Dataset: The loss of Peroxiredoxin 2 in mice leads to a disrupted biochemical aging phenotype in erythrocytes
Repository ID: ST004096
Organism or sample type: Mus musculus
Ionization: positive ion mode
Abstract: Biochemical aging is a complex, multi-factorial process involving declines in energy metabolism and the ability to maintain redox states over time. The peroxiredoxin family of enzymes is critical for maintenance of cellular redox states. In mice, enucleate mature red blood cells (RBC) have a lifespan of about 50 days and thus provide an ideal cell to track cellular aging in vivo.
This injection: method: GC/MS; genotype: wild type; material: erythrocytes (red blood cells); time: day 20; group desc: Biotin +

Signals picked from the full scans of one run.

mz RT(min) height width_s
165.1 16.83 7.1e4 2
195.2 16.83 6.3e4 4
414.8 16.84 7.1e4 2
163.1 16.84 8.8e4 4
130.8 16.84 7.4e4 4
416.2 16.84 6.2e4 4
266.4 16.85 1.8e5 1
323.1 16.85 7.5e4 1
179.0 16.86 6.9e4 10
324.0 16.86 6.5e4 2
71.2 16.86 7.4e4 4
239.1 16.86 7.3e4 4
295.2 16.86 6.3e4 3
284.2 16.87 8.0e4 3
266.2 16.87 8.0e4 2
269.3 16.87 6.5e4 2
402.1 16.87 6.3e4 1
399.1 16.87 8.5e4 3
89.2 16.87 6.2e4 3
205.7 16.87 1.6e5 1
121.2 16.89 6.8e4 2
176.3 16.89 6.0e4 1
325.0 16.89 2.3e5 18
324.2 16.90 6.5e4 3
190.4 16.90 1.1e5 2
279.5 16.90 7.0e4 4
222.1 16.90 6.7e4 2
339.1 16.90 6.7e4 3
146.5 16.90 1.1e5 4
55.1 16.90 7.2e4 1
430.3 16.91 1.1e5 1
250.1 16.91 6.6e4 1
176.9 16.91 9.1e4 2
132.1 16.91 7.3e4 1
328.4 16.92 6.7e4 2
344.1 16.92 6.7e4 2
105.2 16.92 6.3e4 1
189.2 16.92 6.2e4 4
204.6 16.92 1.0e5 2
77.0 16.93 6.6e4 2
87.1 16.93 6.9e4 4
248.9 16.94 1.3e5 3
251.1 16.94 9.9e4 7
205.3 16.94 1.8e5 4
265.4 16.94 1.1e5 2
222.0 16.94 5.9e4 2
197.2 16.95 1.3e5 2
117.1 16.95 8.5e4 2
121.1 16.95 6.0e4 2
431.2 16.95 7.0e4 3
118.7 16.95 6.2e4 1
219.2 16.95 8.9e4 3
279.3 16.95 7.8e4 2
327.0 16.96 1.9e5 11
268.0 16.96 1.0e5 2
145.9 16.96 1.1e5 2
326.1 16.96 1.1e5 2
89.0 16.96 8.6e4 1
132.0 16.96 6.8e4 4
340.0 16.97 9.8e4 2
134.2 16.97 7.9e4 3
194.1 16.97 7.8e4 3
338.6 16.98 8.7e4 1
71.7 16.98 8.1e4 3
248.8 16.98 8.2e4 3
269.1 16.98 6.6e4 2
163.0 16.98 8.2e4 5
145.2 16.98 6.2e4 3
220.9 16.99 1.0e5 2
204.7 16.99 9.9e4 3
103.2 16.99 7.1e4 1
401.0 16.99 8.8e4 4
430.9 16.99 8.3e4 1
415.3 16.99 7.8e4 4
325.4 17.00 7.7e4 2
250.9 17.00 6.5e4 1
69.2 17.00 6.6e4 3
148.1 17.00 1.4e5 3
203.9 17.00 7.5e4 3
117.1 17.00 7.4e4 5
55.1 17.00 7.4e4 1
310.9 17.00 6.6e4 1
188.8 17.00 6.1e4 1
431.2 17.01 8.6e4 1
133.2 17.01 1.8e5 4
118.8 17.01 7.6e4 3
203.2 17.01 6.3e4 3
253.1 17.02 1.2e5 8
190.1 17.02 9.2e4 4
96.8 17.02 7.7e4 2
103.1 17.02 7.3e4 2
190.6 17.02 1.6e5 1
202.4 17.02 7.0e4 1
327.9 17.02 6.8e4 5
115.1 17.03 7.3e4 2
315.2 17.03 6.9e4 1
269.1 17.03 6.5e4 3
134.1 17.03 5.9e4 4
66.0 17.04 7.8e4 3
223.2 17.04 6.4e4 2
132.5 17.04 1.1e5 2
356.2 17.04 9.2e4 3
266.0 17.04 7.6e4 3
279.8 17.05 1.1e5 7
115.1 17.05 7.8e4 3
252.7 17.05 8.4e4 3
340.4 17.06 1.6e5 2
415.1 17.06 1.1e5 10
222.3 17.06 6.0e4 2
57.1 17.06 5.9e4 4
121.1 17.06 8.9e4 2
197.1 17.07 9.6e4 4
145.1 17.07 1.1e5 1
195.1 17.07 9.1e4 1
96.9 17.07 8.8e4 4
279.3 17.07 6.7e4 4
239.1 17.07 8.1e4 4
416.1 17.09 6.7e4 1
222.1 17.09 6.1e4 1
324.1 17.09 6.1e4 2
266.3 17.10 9.1e4 2
313.2 17.10 6.3e4 1
251.0 17.10 1.0e5 2
220.7 17.10 1.4e5 1
146.2 17.10 1.2e5 3
72.0 17.10 8.9e4 1
252.5 17.10 6.9e4 3
94.9 17.10 6.7e4 1
135.3 17.11 8.2e4 2
179.0 17.11 7.5e4 6
315.2 17.11 6.0e4 2
195.1 17.12 9.8e4 1
149.1 17.12 1.3e5 2
415.5 17.12 6.9e4 2
190.5 17.12 1.5e5 1
489.3 17.12 6.8e4 2
120.7 17.12 6.3e4 2
326.2 17.13 1.5e5 3
324.3 17.13 9.9e4 2
205.3 17.13 1.7e5 5
130.8 17.14 5.9e4 2
431.2 17.14 6.3e4 2
313.1 17.15 8.2e4 2
284.1 17.15 7.1e4 2
428.8 17.15 8.4e4 2
239.1 17.15 6.3e4 2
133.1 17.16 2.4e5 16
278.3 17.16 6.7e4 5
85.1 17.16 6.1e4 2
401.0 17.16 7.5e4 2
311.2 17.16 6.8e4 5
119.1 17.17 7.8e4 5
416.1 17.17 7.6e4 2
219.1 17.17 6.5e4 7
223.1 17.17 7.0e4 1
340.2 17.17 1.1e5 2
165.0 17.17 7.6e4 2
398.8 17.17 7.3e4 3
115.0 17.17 6.8e4 1
264.6 17.18 6.8e4 2
280.1 17.18 1.1e5 2
222.1 17.19 7.0e4 2
265.4 17.20 9.2e4 2
145.7 17.20 6.2e4 3
269.1 17.20 7.3e4 3
69.2 17.20 6.4e4 1
132.3 17.20 6.8e4 3
279.6 17.21 7.2e4 8
355.5 17.21 7.2e4 3
149.0 17.22 1.1e5 5
430.6 17.22 7.0e4 2
132.6 17.22 1.4e5 1
204.1 17.22 6.7e4 4
252.2 17.22 6.1e4 1
117.1 17.22 9.5e4 2
131.0 17.22 6.5e4 2
203.2 17.23 8.1e4 2
146.5 17.23 1.8e5 3
194.1 17.23 1.0e5 4
328.0 17.23 9.7e4 4
210.1 17.23 9.0e4 12
71.3 17.23 8.2e4 3
189.1 17.24 6.2e4 1
205.8 17.25 2.4e5 6
284.2 17.25 6.0e4 3
416.1 17.25 7.6e4 1
119.3 17.25 6.3e4 1
195.2 17.25 1.1e5 3
264.7 17.25 7.1e4 2
431.0 17.26 6.2e4 5
132.6 17.26 1.7e5 1
239.2 17.26 8.1e4 2
71.2 17.26 6.1e4 4
428.8 17.27 1.1e5 2
121.0 17.27 6.5e4 2
253.1 17.27 9.6e4 2
266.1 17.28 8.6e4 12
203.7 17.28 7.1e4 2
97.1 17.28 6.4e4 4
145.9 17.28 7.6e4 3
